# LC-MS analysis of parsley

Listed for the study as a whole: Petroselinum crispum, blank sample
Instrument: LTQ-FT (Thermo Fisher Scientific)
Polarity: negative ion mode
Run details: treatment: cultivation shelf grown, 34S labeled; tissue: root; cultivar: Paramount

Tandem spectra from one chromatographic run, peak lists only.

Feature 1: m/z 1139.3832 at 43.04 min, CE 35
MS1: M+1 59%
471.423 -- 35; 623.340 -- 7; 718.297 -- 66; 739.391 -- 47; 765.260 -- 68; 902.998 -- 17; 979.681 -- 64; 1021.904 -- 74; 1053.589 -- 23; 1096.273 -- 19; 1097.795 -- 100; 1108.314 -- 36

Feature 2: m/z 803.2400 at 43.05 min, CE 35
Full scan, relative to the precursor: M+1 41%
327.324 -- 1; 341.262 -- 9; 371.233 -- 4; 389.091 -- 18; 413.217 -- 76; 431.321 -- 6; 605.270 -- 1; 607.207 -- 100; 621.218 -- 2; 660.959 -- 2; 755.266 -- 5; 758.422 -- 1; 785.188 -- 6

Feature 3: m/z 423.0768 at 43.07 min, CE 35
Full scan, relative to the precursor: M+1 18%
240.960 -- 1; 242.977 -- 100

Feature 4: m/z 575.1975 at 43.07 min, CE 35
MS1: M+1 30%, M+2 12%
170.068 -- 2; 209.012 -- 2; 217.200 -- 2; 221.179 -- 2; 227.008 -- 6; 233.111 -- 4; 235.098 -- 2; 237.191 -- 3; 242.820 -- 2; 259.236 -- 2; 289.221 -- 2; 308.144 -- 3; 319.237 -- 6; 322.875 -- 5; 339.282 -- 3; 353.317 -- 3; 388.904 -- 3; 395.086 -- 2; 406.970 -- 4; 413.494 -- 7; 414.300 -- 3; 415.446 -- 3; 427.380 -- 2; 431.285 -- 5; 446.654 -- 3; 449.282 -- 59; 470.062 -- 6; 484.394 -- 3; 489.181 -- 6; 515.545 -- 6; 525.651 -- 2; 531.221 -- 100; 539.415 -- 7; 555.484 -- 4; 556.395 -- 3; 557.382 -- 18

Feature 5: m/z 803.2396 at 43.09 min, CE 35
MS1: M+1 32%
341.236 -- 10; 371.152 -- 3; 389.173 -- 13; 413.222 -- 87; 431.224 -- 7; 605.264 -- 1; 607.235 -- 100; 621.134 -- 3; 660.978 -- 3; 755.194 -- 5; 759.357 -- 2; 785.036 -- 3

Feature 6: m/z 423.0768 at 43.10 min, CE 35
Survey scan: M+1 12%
219.085 -- 1; 243.008 -- 100

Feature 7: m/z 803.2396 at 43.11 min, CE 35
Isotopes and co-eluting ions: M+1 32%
341.185 -- 9; 342.263 -- 1; 371.242 -- 3; 389.213 -- 14; 390.223 -- 2; 413.178 -- 71; 414.258 -- 12; 431.222 -- 6; 432.382 -- 1; 605.323 -- 2; 607.204 -- 100; 608.216 -- 25; 621.242 -- 2; 661.092 -- 3; 755.134 -- 5; 756.248 -- 1; 785.247 -- 3; 786.212 -- 1

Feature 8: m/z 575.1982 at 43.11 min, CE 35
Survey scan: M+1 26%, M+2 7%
173.040 -- 3; 179.015 -- 5; 227.003 -- 4; 233.273 -- 7; 237.215 -- 3; 279.036 -- 2; 337.199 -- 8; 359.258 -- 8; 371.306 -- 2; 372.366 -- 3; 383.190 -- 3; 385.125 -- 5; 395.352 -- 3; 397.128 -- 3; 413.396 -- 16; 415.128 -- 3; 417.386 -- 4; 437.324 -- 3; 449.309 -- 49; 479.355 -- 5; 489.201 -- 12; 493.192 -- 3; 497.097 -- 4; 513.425 -- 9; 515.435 -- 5; 516.299 -- 3; 527.308 -- 4; 529.281 -- 10; 531.211 -- 100; 538.712 -- 6; 539.313 -- 7; 545.442 -- 2; 556.637 -- 10; 557.375 -- 13; 558.270 -- 5; 560.239 -- 2

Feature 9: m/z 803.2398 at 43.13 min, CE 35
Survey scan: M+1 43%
341.206 -- 8; 342.185 -- 2; 371.270 -- 2; 389.105 -- 13; 390.268 -- 3; 413.188 -- 70; 414.186 -- 14; 431.270 -- 6; 432.124 -- 1; 469.218 -- 1; 605.380 -- 1; 607.179 -- 100; 608.202 -- 31; 621.098 -- 2; 622.114 -- 2; 661.186 -- 2; 755.091 -- 4; 756.142 -- 2; 785.140 -- 3; 786.200 -- 4

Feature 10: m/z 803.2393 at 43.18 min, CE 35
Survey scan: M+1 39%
327.170 -- 1; 341.215 -- 6; 342.200 -- 2; 371.128 -- 2; 389.142 -- 13; 390.132 -- 2; 413.199 -- 68; 414.281 -- 11; 431.226 -- 4; 432.239 -- 1; 605.378 -- 1; 607.215 -- 100; 608.284 -- 25; 621.266 -- 3; 661.235 -- 3; 755.084 -- 5; 756.134 -- 2; 785.113 -- 2; 786.312 -- 1

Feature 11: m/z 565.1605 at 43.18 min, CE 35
206.803 -- 2; 327.169 -- 56; 339.201 -- 100; 356.118 -- 7; 356.849 -- 17; 359.295 -- 1; 369.256 -- 18; 385.298 -- 3; 477.282 -- 26; 505.248 -- 3; 517.219 -- 6; 518.759 -- 6; 519.580 -- 3; 521.249 -- 1; 523.201 -- 1; 547.280 -- 2

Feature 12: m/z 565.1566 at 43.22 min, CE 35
207.152 -- 2; 269.062 -- 2; 271.022 -- 4; 327.179 -- 67; 339.192 -- 100; 341.173 -- 2; 356.303 -- 12; 357.059 -- 9; 359.292 -- 2; 369.168 -- 31; 385.014 -- 4; 403.219 -- 2; 477.203 -- 75; 504.951 -- 3; 517.188 -- 5; 519.069 -- 6; 521.322 -- 1; 547.362 -- 5

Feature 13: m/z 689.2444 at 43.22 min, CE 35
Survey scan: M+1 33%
229.175 -- 2; 296.151 -- 2; 311.111 -- 100; 363.267 -- 20; 377.289 -- 11; 507.240 -- 2; 527.321 -- 1; 643.199 -- 3; 645.408 -- 3; 670.492 -- 1

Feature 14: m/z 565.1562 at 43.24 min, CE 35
269.135 -- 3; 270.020 -- 1; 271.136 -- 2; 323.118 -- 2; 327.134 -- 48; 337.091 -- 1; 339.212 -- 75; 357.183 -- 5; 359.244 -- 1; 369.156 -- 30; 385.210 -- 5; 402.353 -- 3; 403.300 -- 4; 413.292 -- 2; 433.191 -- 2; 475.234 -- 1; 477.293 -- 100; 491.356 -- 1; 504.944 -- 2; 517.328 -- 5; 518.439 -- 1; 519.256 -- 3; 547.316 -- 8

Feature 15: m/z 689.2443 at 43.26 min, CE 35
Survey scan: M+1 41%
229.110 -- 2; 296.120 -- 2; 311.137 -- 100; 363.248 -- 20; 377.309 -- 13; 507.346 -- 2; 527.278 -- 2; 643.137 -- 2; 645.373 -- 3; 670.291 -- 2; 671.383 -- 1

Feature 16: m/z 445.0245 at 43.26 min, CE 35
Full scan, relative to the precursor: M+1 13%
200.996 -- 100; 201.991 -- 2; 242.965 -- 30

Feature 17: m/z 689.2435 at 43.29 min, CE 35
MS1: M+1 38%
229.189 -- 2; 244.057 -- 1; 296.159 -- 2; 297.159 -- 2; 311.126 -- 100; 363.198 -- 19; 377.229 -- 10; 507.162 -- 3; 527.370 -- 2; 643.312 -- 1; 644.975 -- 2; 670.211 -- 3; 671.335 -- 1

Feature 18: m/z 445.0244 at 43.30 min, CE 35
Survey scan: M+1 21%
200.997 -- 100; 242.989 -- 32

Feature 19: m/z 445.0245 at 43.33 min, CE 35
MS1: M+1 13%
200.990 -- 100; 242.975 -- 31

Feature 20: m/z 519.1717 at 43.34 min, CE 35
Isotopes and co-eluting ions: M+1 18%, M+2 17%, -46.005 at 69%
155.032 -- 10; 175.131 -- 5; 177.070 -- 12; 179.967 -- 4; 184.991 -- 4; 206.159 -- 2; 247.156 -- 2; 297.031 -- 3; 307.283 -- 4; 314.252 -- 5; 315.294 -- 12; 319.154 -- 4; 357.298 -- 11; 361.080 -- 4; 381.304 -- 10; 385.227 -- 4; 387.359 -- 4; 395.488 -- 3; 403.214 -- 14; 429.306 -- 5; 430.274 -- 5; 431.196 -- 8; 432.072 -- 5; 433.266 -- 21; 443.143 -- 4; 445.318 -- 3; 455.329 -- 3; 459.204 -- 100; 473.255 -- 6; 475.313 -- 10; 483.355 -- 6; 487.289 -- 4; 487.956 -- 3; 489.330 -- 16; 501.285 -- 31; 504.590 -- 4

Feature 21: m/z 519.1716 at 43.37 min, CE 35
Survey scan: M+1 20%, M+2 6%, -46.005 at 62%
156.826 -- 2; 177.148 -- 7; 179.002 -- 2; 199.154 -- 14; 239.157 -- 8; 241.114 -- 5; 253.133 -- 3; 261.235 -- 4; 271.217 -- 2; 273.304 -- 4; 285.015 -- 8; 296.971 -- 3; 300.790 -- 5; 315.302 -- 1; 339.367 -- 3; 343.338 -- 7; 357.442 -- 12; 385.473 -- 3; 387.237 -- 6; 389.214 -- 2; 390.236 -- 2; 403.361 -- 37; 410.880 -- 6; 423.279 -- 10; 429.080 -- 2; 439.475 -- 3; 447.403 -- 2; 457.450 -- 2; 459.387 -- 100; 473.139 -- 6; 475.262 -- 19; 482.898 -- 10; 488.066 -- 10; 491.188 -- 10; 501.312 -- 40; 510.341 -- 3

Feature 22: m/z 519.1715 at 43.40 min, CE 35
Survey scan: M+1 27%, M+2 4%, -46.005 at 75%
175.013 -- 9; 199.187 -- 25; 201.121 -- 4; 207.169 -- 7; 243.059 -- 15; 297.326 -- 9; 311.279 -- 4; 314.231 -- 19; 315.272 -- 13; 321.165 -- 4; 324.823 -- 3; 329.158 -- 11; 343.192 -- 4; 357.179 -- 7; 361.377 -- 5; 371.317 -- 4; 389.797 -- 14; 396.282 -- 14; 397.450 -- 3; 403.369 -- 18; 410.342 -- 6; 432.348 -- 4; 443.391 -- 10; 457.291 -- 3; 459.234 -- 100; 472.944 -- 4; 487.436 -- 5; 491.398 -- 12; 501.330 -- 51; 504.138 -- 31

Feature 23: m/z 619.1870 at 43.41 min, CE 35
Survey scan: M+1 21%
253.107 -- 17; 254.164 -- 14; 260.791 -- 27; 271.114 -- 15; 285.096 -- 22; 293.249 -- 23; 308.204 -- 21; 309.245 -- 20; 337.076 -- 24; 411.367 -- 14; 413.244 -- 21; 443.717 -- 28; 444.376 -- 12; 445.503 -- 40; 456.993 -- 19; 459.173 -- 16; 499.245 -- 11; 503.174 -- 29; 515.303 -- 17; 531.172 -- 8; 532.628 -- 14; 533.287 -- 43; 541.354 -- 10; 558.486 -- 12; 561.416 -- 23; 563.462 -- 20; 574.102 -- 13; 574.926 -- 31; 575.936 -- 16; 577.192 -- 14; 579.643 -- 17; 585.035 -- 59; 586.365 -- 16; 602.362 -- 100; 603.330 -- 38; 606.284 -- 22

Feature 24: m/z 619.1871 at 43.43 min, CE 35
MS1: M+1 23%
209.146 -- 8; 224.902 -- 15; 243.170 -- 6; 253.155 -- 30; 281.149 -- 8; 303.238 -- 16; 317.918 -- 38; 319.066 -- 17; 347.159 -- 27; 371.213 -- 14; 413.305 -- 9; 429.219 -- 9; 436.973 -- 17; 439.474 -- 19; 443.388 -- 82; 475.064 -- 40; 487.312 -- 15; 491.329 -- 14; 497.535 -- 7; 517.299 -- 18; 531.447 -- 13; 533.315 -- 13; 537.475 -- 16; 541.116 -- 36; 557.445 -- 65; 559.590 -- 10; 576.300 -- 22; 577.467 -- 11; 583.756 -- 44; 584.429 -- 11; 587.631 -- 9; 588.951 -- 14; 590.450 -- 40; 600.249 -- 20; 601.439 -- 100; 604.170 -- 11

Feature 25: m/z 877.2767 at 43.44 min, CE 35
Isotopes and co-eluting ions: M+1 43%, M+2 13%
507.492 -- 3; 509.481 -- 4; 521.192 -- 3; 577.996 -- 1; 669.361 -- 100; 671.221 -- 1; 691.215 -- 1; 695.245 -- 3; 709.483 -- 2; 715.342 -- 6; 758.388 -- 1; 832.450 -- 1; 833.360 -- 2; 856.317 -- 1; 859.491 -- 6

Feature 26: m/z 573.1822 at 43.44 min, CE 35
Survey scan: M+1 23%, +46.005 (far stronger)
175.992 -- 2; 191.097 -- 15; 205.115 -- 1; 206.060 -- 4; 221.065 -- 4; 235.012 -- 11; 247.083 -- 4; 250.087 -- 4; 265.091 -- 100; 409.186 -- 6; 427.243 -- 4; 541.281 -- 3

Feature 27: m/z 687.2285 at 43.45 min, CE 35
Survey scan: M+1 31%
311.202 -- 2; 349.126 -- 1; 605.234 -- 2; 657.240 -- 11; 669.261 -- 100

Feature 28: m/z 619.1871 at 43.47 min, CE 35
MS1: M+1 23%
252.811 -- 26; 257.046 -- 4; 270.932 -- 6; 280.879 -- 7; 307.049 -- 3; 320.396 -- 23; 324.125 -- 16; 331.185 -- 22; 343.344 -- 7; 347.274 -- 12; 371.310 -- 4; 431.093 -- 9; 443.107 -- 30; 451.431 -- 11; 457.039 -- 6; 461.309 -- 3; 463.249 -- 7; 469.237 -- 9; 487.440 -- 58; 489.344 -- 8; 496.985 -- 4; 502.967 -- 7; 515.172 -- 16; 531.429 -- 14; 535.265 -- 6; 542.385 -- 6; 547.358 -- 14; 573.168 -- 49; 574.680 -- 8; 575.365 -- 50; 583.464 -- 16; 584.123 -- 6; 599.442 -- 12; 600.720 -- 100; 601.528 -- 37; 604.172 -- 11

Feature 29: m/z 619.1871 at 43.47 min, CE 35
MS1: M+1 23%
225.015 -- 11; 253.230 -- 23; 271.142 -- 8; 293.304 -- 6; 307.102 -- 25; 315.307 -- 15; 347.391 -- 7; 371.073 -- 9; 414.379 -- 11; 439.353 -- 10; 442.164 -- 5; 443.174 -- 17; 470.286 -- 7; 487.414 -- 16; 488.368 -- 7; 491.453 -- 33; 499.475 -- 5; 507.209 -- 12; 518.403 -- 5; 521.655 -- 5; 524.537 -- 20; 531.664 -- 7; 532.995 -- 25; 534.206 -- 17; 540.216 -- 18; 557.535 -- 10; 559.131 -- 16; 561.506 -- 11; 562.213 -- 23; 575.453 -- 10; 576.338 -- 14; 577.621 -- 7; 583.646 -- 13; 584.477 -- 19; 601.511 -- 100; 602.280 -- 8

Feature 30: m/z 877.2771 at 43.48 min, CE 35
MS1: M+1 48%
509.551 -- 1; 518.894 -- 1; 521.398 -- 2; 535.446 -- 1; 669.274 -- 100; 715.320 -- 5; 829.439 -- 1; 830.428 -- 2; 832.317 -- 2; 833.509 -- 1; 847.561 -- 1; 859.461 -- 4
